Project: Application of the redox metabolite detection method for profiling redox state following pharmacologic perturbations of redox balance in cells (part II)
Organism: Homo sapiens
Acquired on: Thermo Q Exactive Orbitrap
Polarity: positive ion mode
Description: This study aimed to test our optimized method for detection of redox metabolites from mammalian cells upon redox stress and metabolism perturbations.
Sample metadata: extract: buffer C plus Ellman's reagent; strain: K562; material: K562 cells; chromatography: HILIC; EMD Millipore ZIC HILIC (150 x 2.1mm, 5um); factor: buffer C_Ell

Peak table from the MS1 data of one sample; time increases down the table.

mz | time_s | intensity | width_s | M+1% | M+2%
718.572 | 322 | 1.6e5 | 71 | 65 | -
138.116 | 322 | 1.6e5 | 15 | - | -
300.201 | 322 | 1.5e5 | 26 | - | -
707.539 | 322 | 1.5e5 | 47 | - | -
560.044 | 322 | 1.5e5 | 15 | - | -
746.567 | 322 | 1.4e5 | 51 | - | -
231.073 | 322 | 1.4e5 | 15 | - | -
87.093 | 322 | 1.4e5 | 17 | - | -
517.420 | 322 | 1.4e5 | 11 | - | -
84.509 | 322 | 1.3e5 | 47 | - | -
184.073 | 322 | 1.2e5 | 30 | - | -
185.165 | 322 | 1.1e5 | 51 | - | -
138.122 | 322 | 1.0e5 | 13 | - | -
172.152 | 322 | 9.6e4 | 36 | - | -
560.414 | 322 | 8.8e4 | 9 | - | -
167.154 | 322 | 8.4e4 | 47 | - | -
811.665 | 322 | 7.4e4 | 17 | - | -
84.619 | 322 | 6.5e4 | 13 | - | -
370.233 | 324 | 9.4e5 | 17 | 17 | -
132.107 | 324 | 7.8e5 | 11 | - | -
227.138 | 324 | 4.0e5 | 41 | - | -
425.300 | 324 | 3.3e5 | 19 | 21 | -
86.098 | 324 | 2.8e5 | 15 | - | -
86.099 | 324 | 2.7e5 | 11 | - | -
177.127 | 324 | 2.3e5 | 233 | - | -
313.143 | 324 | 2.2e5 | 107 | - | -
244.190 | 324 | 1.8e5 | 84 | - | -
532.384 | 324 | 1.5e5 | 56 | - | -
132.113 | 324 | 1.5e5 | 13 | - | -
358.197 | 324 | 1.4e5 | 13 | - | -
183.078 | 324 | 1.2e5 | 84 | - | -
444.269 | 324 | 1.2e5 | 13 | - | -
205.086 | 324 | 1.1e5 | 53 | - | -
74.060 | 324 | 1.1e5 | 49 | - | -
252.101 | 324 | 1.0e5 | 9 | - | -
514.312 | 324 | 1.0e5 | 11 | - | -
610.182 | 324 | 9.9e4 | 38 | - | -
228.123 | 324 | 9.8e4 | 47 | - | -
620.435 | 324 | 9.6e4 | 43 | - | -
235.080 | 324 | 8.9e4 | 28 | - | -
